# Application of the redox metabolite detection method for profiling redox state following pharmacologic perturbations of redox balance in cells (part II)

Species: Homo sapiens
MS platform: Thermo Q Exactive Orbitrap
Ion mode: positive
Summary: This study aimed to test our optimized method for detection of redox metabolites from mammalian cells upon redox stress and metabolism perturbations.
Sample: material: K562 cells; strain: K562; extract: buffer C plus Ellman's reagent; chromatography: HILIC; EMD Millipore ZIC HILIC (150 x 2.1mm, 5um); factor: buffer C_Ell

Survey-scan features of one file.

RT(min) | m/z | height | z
5.24 | 148.097 | 4.1e5 | -
5.24 | 273.157 | 1.2e5 | -
5.24 | 217.097 | 1.2e5 | -
5.24 | 159.149 | 1.0e5 | -
5.24 | 209.153 | 7.4e4 | -
5.24 | 145.170 | 5.8e4 | -
5.28 | 132.096 | 7.3e5 | -
5.28 | 271.038 | 5.3e5 | -
5.28 | 258.108 | 3.9e5 | -
5.28 | 138.102 | 3.5e5 | -
5.28 | 136.076 | 3.5e5 | -
5.28 | 242.113 | 2.1e5 | -
5.28 | 298.114 | 1.9e5 | -
5.28 | 839.912 | 1.4e5 | -
5.28 | 158.096 | 1.4e5 | -
5.28 | 208.169 | 1.2e5 | -
5.28 | 227.102 | 1.2e5 | -
5.28 | 201.123 | 1.2e5 | -
5.28 | 500.042 | 1.1e5 | -
5.28 | 251.185 | 1.1e5 | -
5.28 | 235.169 | 9.1e4 | -
5.28 | 172.133 | 7.4e4 | -
5.28 | 183.113 | 7.3e4 | -
5.28 | 120.055 | 6.1e4 | -
5.28 | 663.453 | 5.4e4 | -
5.31 | 126.066 | 3.3e5 | -
5.31 | 852.887 | 2.7e5 | -
5.31 | 228.195 | 2.7e5 | -
5.31 | 146.060 | 2.6e5 | -
5.31 | 386.989 | 2.6e5 | -
5.31 | 243.170 | 2.1e5 | -
5.31 | 113.107 | 2.0e5 | -
5.31 | 231.074 | 1.8e5 | -
5.31 | 195.101 | 1.8e5 | -
5.31 | 469.436 | 1.6e5 | -
5.31 | 560.045 | 1.5e5 | -
5.31 | 514.312 | 1.5e5 | -
5.31 | 783.962 | 1.5e5 | -
5.31 | 120.044 | 1.4e5 | -
5.31 | 123.092 | 1.3e5 | -
5.31 | 163.086 | 1.3e5 | -
5.31 | 217.118 | 1.2e5 | -
5.31 | 154.086 | 1.2e5 | -
5.31 | 214.099 | 1.1e5 | -
5.31 | 854.884 | 1.1e5 | -
5.31 | 512.205 | 9.6e4 | -
5.31 | 816.643 | 9.5e4 | -
5.31 | 444.331 | 9.2e4 | -
5.31 | 174.112 | 8.2e4 | -
5.31 | 375.098 | 8.2e4 | -
5.35 | 144.102 | 1.0e6 | 1
5.35 | 133.099 | 6.5e5 | -
5.35 | 203.102 | 5.9e5 | -
5.35 | 86.099 | 5.3e5 | -
5.35 | 245.149 | 4.2e5 | -
5.35 | 132.142 | 4.1e5 | -
5.35 | 425.300 | 2.7e5 | -
5.35 | 187.107 | 2.6e5 | -
5.35 | 132.064 | 2.4e5 | -
5.35 | 186.076 | 2.4e5 | -
5.35 | 83.060 | 2.1e5 | -
5.35 | 236.149 | 2.0e5 | -
5.35 | 279.158 | 1.9e5 | -
5.35 | 146.980 | 1.8e5 | -
5.35 | 157.133 | 1.8e5 | -
5.35 | 323.030 | 1.7e5 | -
5.35 | 86.118 | 1.7e5 | -
5.35 | 185.165 | 1.3e5 | -
5.35 | 360.362 | 1.2e5 | -
5.35 | 178.122 | 1.2e5 | -
5.35 | 166.053 | 1.0e5 | -
5.35 | 219.195 | 8.1e4 | -
5.35 | 859.897 | 7.6e4 | -
5.35 | 731.605 | 6.3e4 | -
5.38 | 630.048 | 9.8e5 | 1
5.38 | 136.062 | 8.1e5 | -
5.38 | 92.110 | 6.9e5 | -
5.38 | 111.055 | 6.2e5 | -
5.38 | 746.604 | 5.8e5 | -
5.38 | 837.916 | 5.8e5 | 1
5.38 | 804.942 | 5.5e5 | 1
5.38 | 789.618 | 4.2e5 | -
5.38 | 134.108 | 4.0e5 | -
5.38 | 733.556 | 3.7e5 | -
5.38 | 129.066 | 3.7e5 | -
5.38 | 782.960 | 3.6e5 | -
5.38 | 132.061 | 3.5e5 | -
5.38 | 226.180 | 3.2e5 | -
5.38 | 356.279 | 2.8e5 | -
5.38 | 706.536 | 2.5e5 | -
5.38 | 87.093 | 2.4e5 | -
5.38 | 814.631 | 2.3e5 | 1
5.38 | 554.335 | 2.2e5 | -
5.38 | 813.682 | 2.1e5 | -
5.38 | 138.116 | 1.7e5 | -
5.38 | 199.169 | 1.5e5 | -
5.38 | 576.409 | 1.5e5 | -
5.38 | 138.122 | 1.4e5 | -
5.38 | 179.106 | 1.4e5 | -
5.38 | 763.595 | 1.4e5 | -
